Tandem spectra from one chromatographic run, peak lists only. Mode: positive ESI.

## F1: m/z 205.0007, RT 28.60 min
mz: [61.011, 116.966, 130.982, 144.998, 159.013, 162.954, 176.970, 190.985, 205.001]
intensity: [16, 7, 40, 57, 7, 5, 12, 100, 20]

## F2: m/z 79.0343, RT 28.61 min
mz: [61.011, 62.019, 62.990, 63.998]
intensity: [35, 8, 4, 100]

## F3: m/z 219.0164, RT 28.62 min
mz: [130.982, 141.001, 144.998, 159.013, 173.029, 219.017]
intensity: [7, 3, 28, 100, 4, 11]

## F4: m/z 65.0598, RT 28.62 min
mz: [50.335, 50.641, 51.531, 53.003, 56.572]
intensity: [81, 93, 100, 98, 83]

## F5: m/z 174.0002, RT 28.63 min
mz: [116.966, 117.966, 130.982, 131.953, 131.982, 144.998, 145.997, 157.997, 159.013, 159.985, 160.014]
intensity: [17, 6, 8, 8, 7, 3, 7, 5, 15, 13, 100]

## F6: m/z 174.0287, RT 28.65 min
mz: [116.966, 117.966, 130.982, 131.953, 131.982, 145.997, 157.997, 159.013, 159.985, 160.014, 174.028]
intensity: [13, 5, 7, 7, 7, 7, 4, 14, 10, 100, 3]

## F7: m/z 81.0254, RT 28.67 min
mz: [63.007, 64.014, 64.986, 65.994]
intensity: [36, 9, 4, 100]

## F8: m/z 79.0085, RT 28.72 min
mz: [61.011, 62.019, 62.990, 63.998]
intensity: [34, 8, 4, 100]

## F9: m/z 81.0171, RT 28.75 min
mz: [63.007, 64.014, 64.986, 65.994, 81.017]
intensity: [21, 5, 2, 59, 100]

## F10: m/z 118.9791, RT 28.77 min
mz: [56.942, 72.937, 79.054, 90.948, 91.054, 104.964]
intensity: [4, 5, 3, 8, 100, 12]

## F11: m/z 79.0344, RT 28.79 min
mz: [61.011, 62.019, 62.990, 63.998]
intensity: [35, 8, 3, 100]

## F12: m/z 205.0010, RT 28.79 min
mz: [61.011, 116.966, 130.982, 144.998, 159.013, 162.954, 176.970, 190.985, 191.054, 205.001]
intensity: [15, 7, 41, 67, 7, 4, 13, 100, 4, 18]

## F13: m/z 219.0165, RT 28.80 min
mz: [130.982, 141.001, 144.998, 159.013, 173.029, 219.017]
intensity: [7, 4, 29, 100, 4, 11]

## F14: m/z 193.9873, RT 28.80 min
mz: [61.011, 81.909, 90.948, 127.111, 135.044, 138.129, 149.060, 165.986, 166.086, 176.108]
intensity: [39, 38, 35, 37, 100, 36, 67, 31, 40, 39]

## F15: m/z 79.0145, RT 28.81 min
mz: [61.011, 62.019, 62.990, 63.998]
intensity: [35, 8, 4, 100]

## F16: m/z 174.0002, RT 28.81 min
mz: [116.966, 117.966, 130.982, 131.953, 131.982, 144.998, 145.997, 157.997, 159.013, 159.985, 160.014]
intensity: [15, 5, 8, 7, 7, 3, 7, 4, 14, 11, 100]

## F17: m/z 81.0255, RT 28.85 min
mz: [63.007, 64.014, 64.986, 65.994]
intensity: [36, 9, 4, 100]

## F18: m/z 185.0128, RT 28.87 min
mz: [80.945, 116.966, 130.982, 131.953, 142.982, 144.961, 144.998, 154.982, 159.013, 159.985, 172.993]
intensity: [7, 24, 20, 6, 3, 4, 75, 13, 7, 6, 100]

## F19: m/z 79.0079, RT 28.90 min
mz: [61.011, 62.019, 62.990, 63.998]
intensity: [34, 9, 4, 100]

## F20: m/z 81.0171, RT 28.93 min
mz: [63.007, 64.014, 64.986, 65.994, 81.017]
intensity: [21, 5, 2, 58, 100]

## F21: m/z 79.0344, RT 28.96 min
mz: [61.011, 62.019, 62.990, 63.998]
intensity: [34, 9, 4, 100]

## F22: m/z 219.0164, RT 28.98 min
mz: [130.982, 141.001, 144.998, 159.013, 173.029, 205.001, 219.017]
intensity: [8, 4, 28, 100, 4, 3, 12]

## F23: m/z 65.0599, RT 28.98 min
mz: [50.360, 53.838, 54.586]
intensity: [82, 100, 95]

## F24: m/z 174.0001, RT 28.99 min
mz: [116.966, 117.966, 130.982, 131.953, 131.982, 144.998, 145.997, 157.997, 159.013, 159.985, 160.014]
intensity: [14, 5, 7, 7, 6, 3, 7, 4, 14, 10, 100]

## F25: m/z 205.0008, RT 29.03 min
mz: [61.011, 116.966, 130.982, 144.998, 159.013, 162.954, 176.970, 190.985, 205.001]
intensity: [15, 6, 40, 62, 10, 5, 12, 100, 20]

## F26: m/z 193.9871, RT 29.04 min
mz: [50.072, 58.065, 77.072, 107.950, 110.028, 135.044, 149.060, 165.988, 175.120, 176.070, 179.955]
intensity: [27, 34, 29, 34, 27, 100, 58, 43, 28, 32, 32]

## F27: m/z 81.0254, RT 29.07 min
mz: [63.007, 64.014, 64.986, 65.994]
intensity: [36, 8, 4, 100]

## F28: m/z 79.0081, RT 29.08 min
mz: [61.011, 62.019, 62.990, 63.998]
intensity: [34, 8, 4, 100]

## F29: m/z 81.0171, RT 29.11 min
mz: [63.007, 64.014, 64.986, 65.994, 81.017]
intensity: [22, 5, 2, 59, 100]

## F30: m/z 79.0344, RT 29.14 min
mz: [61.011, 62.019, 62.990, 63.998]
intensity: [35, 8, 4, 100]

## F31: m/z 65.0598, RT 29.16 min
mz: [52.917, 57.877]
intensity: [100, 99]

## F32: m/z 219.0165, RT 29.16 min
mz: [130.982, 141.001, 144.998, 159.013, 173.029, 219.017]
intensity: [7, 5, 28, 100, 4, 11]

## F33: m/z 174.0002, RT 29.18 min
mz: [116.966, 117.966, 130.982, 131.953, 131.982, 132.081, 144.998, 145.997, 157.997, 159.013, 159.985, 160.014]
intensity: [14, 5, 8, 7, 7, 4, 3, 7, 5, 15, 10, 100]

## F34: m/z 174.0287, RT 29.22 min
mz: [116.966, 117.966, 130.982, 131.953, 131.982, 144.998, 145.997, 157.997, 159.013, 159.985, 160.014, 174.029]
intensity: [17, 5, 10, 9, 7, 3, 8, 4, 15, 14, 100, 4]

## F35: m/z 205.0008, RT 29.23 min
mz: [61.011, 116.966, 130.982, 144.998, 159.013, 162.954, 176.970, 190.985, 205.001]
intensity: [15, 6, 38, 65, 10, 5, 14, 100, 22]

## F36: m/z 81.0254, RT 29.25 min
mz: [63.007, 64.014, 64.986, 65.994]
intensity: [36, 9, 4, 100]

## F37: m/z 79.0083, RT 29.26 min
mz: [61.011, 62.019, 62.990, 63.998]
intensity: [35, 9, 4, 100]

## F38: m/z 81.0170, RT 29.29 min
mz: [63.007, 64.014, 64.986, 65.994, 81.017]
intensity: [21, 5, 2, 59, 100]

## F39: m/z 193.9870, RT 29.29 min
mz: [56.065, 58.065, 61.011, 69.070, 102.935, 135.044, 141.145, 149.060, 162.054, 165.987, 176.144]
intensity: [33, 39, 48, 30, 31, 100, 40, 59, 36, 70, 36]

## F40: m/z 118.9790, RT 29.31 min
mz: [56.942, 72.937, 90.948, 91.054, 104.963]
intensity: [4, 6, 10, 100, 14]

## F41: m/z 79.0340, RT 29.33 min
mz: [61.011, 62.019, 62.990, 63.998]
intensity: [34, 9, 4, 100]

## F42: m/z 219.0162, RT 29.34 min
mz: [130.982, 141.001, 144.998, 159.013, 173.029, 219.017]
intensity: [8, 5, 28, 100, 4, 13]

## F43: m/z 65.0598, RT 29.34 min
mz: [53.003]
intensity: [100]

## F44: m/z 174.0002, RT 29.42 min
mz: [116.966, 117.966, 130.982, 131.953, 131.982, 144.998, 145.997, 157.997, 159.013, 159.985, 160.014]
intensity: [14, 5, 8, 7, 7, 3, 7, 4, 14, 11, 100]

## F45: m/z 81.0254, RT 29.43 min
mz: [63.007, 64.014, 64.986, 65.994]
intensity: [36, 8, 4, 100]

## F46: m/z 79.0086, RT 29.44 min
mz: [61.011, 62.019, 62.990, 63.998]
intensity: [35, 8, 4, 100]

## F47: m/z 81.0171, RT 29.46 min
mz: [63.007, 64.014, 64.986, 65.994, 79.054, 81.017]
intensity: [22, 5, 2, 60, 2, 100]

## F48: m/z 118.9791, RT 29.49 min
mz: [56.942, 72.937, 90.948, 91.054, 104.963]
intensity: [3, 4, 9, 100, 11]

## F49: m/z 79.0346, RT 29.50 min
mz: [61.011, 62.019, 62.990, 63.998]
intensity: [34, 9, 4, 100]

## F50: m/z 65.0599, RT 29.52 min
mz: [63.989, 64.986, 64.997, 65.001, 65.039, 65.219]
intensity: [9, 100, 64, 81, 52, 5]

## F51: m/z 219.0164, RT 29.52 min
mz: [95.049, 130.982, 141.001, 144.998, 159.013, 173.029, 219.017]
intensity: [3, 8, 5, 29, 100, 4, 12]

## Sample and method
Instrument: Q Exactive HF
Preparation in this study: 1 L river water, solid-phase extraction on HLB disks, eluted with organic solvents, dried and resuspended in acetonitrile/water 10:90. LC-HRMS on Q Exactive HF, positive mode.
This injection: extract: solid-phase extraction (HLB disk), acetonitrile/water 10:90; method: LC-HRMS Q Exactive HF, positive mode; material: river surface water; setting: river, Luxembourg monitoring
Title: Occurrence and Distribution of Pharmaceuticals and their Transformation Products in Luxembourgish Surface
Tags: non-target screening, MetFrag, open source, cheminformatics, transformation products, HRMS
